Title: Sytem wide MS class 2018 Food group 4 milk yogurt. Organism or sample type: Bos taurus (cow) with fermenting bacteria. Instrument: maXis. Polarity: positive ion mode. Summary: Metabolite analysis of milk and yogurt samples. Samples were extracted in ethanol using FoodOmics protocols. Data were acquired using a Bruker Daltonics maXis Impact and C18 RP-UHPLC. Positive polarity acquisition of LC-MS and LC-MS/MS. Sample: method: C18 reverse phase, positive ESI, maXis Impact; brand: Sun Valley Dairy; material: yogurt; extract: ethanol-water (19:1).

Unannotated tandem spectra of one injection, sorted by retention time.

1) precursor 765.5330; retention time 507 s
+++ above 50% of base peak | 393.2617 765.5354
++ 15-50% | 394.2631
+ below 15% | 395.2635 184.0744

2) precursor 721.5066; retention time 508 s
+++ above 50% of base peak | 721.5081
+ below 15% | 184.0726 393.2628

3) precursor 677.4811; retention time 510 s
+++ above 50% of base peak | 677.4804
+ below 15% | 323.2569 381.2640

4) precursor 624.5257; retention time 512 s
+++ above 50% of base peak | 622.0286
++ 15-50% | 323.2560
+ below 15% | 540.0057 324.2587 477.9872 558.0166 475.9920 393.9712 455.9865 413.9758 415.9715 541.0101 331.9550 351.9592

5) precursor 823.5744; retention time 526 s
+++ above 50% of base peak | 823.5751
+ below 15% | 184.0704 640.6021 764.5883

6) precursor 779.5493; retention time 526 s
+++ above 50% of base peak | 779.5494
+ below 15% | 184.0744 365.1079

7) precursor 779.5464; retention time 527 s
+++ above 50% of base peak | 779.5486
++ 15-50% | 184.0742
+ below 15% | 395.2787

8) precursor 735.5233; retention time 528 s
+++ above 50% of base peak | 735.5218
+ below 15% | 184.0743 365.1131

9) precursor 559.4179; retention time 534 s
+++ above 50% of base peak | 559.4174
+ below 15% | 357.0677 224.0620 299.0581 301.0567 365.1060 358.0803 373.1003

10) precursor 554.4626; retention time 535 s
+++ above 50% of base peak | 355.0698 223.0637 225.0434 299.0608 285.0106
++ 15-50% | 356.0726 300.0615 281.0511 224.0639
+ below 15% | 357.0646 266.9967 301.0587 226.0448 286.0075

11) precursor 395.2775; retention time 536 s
+++ above 50% of base peak | 395.2778
++ 15-50% | 285.2444
+ below 15% | 145.0875 184.0723 264.2699

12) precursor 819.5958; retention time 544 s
+++ above 50% of base peak | 184.0728 421.2923
+ below 15% | 185.0754 422.3025 124.9970
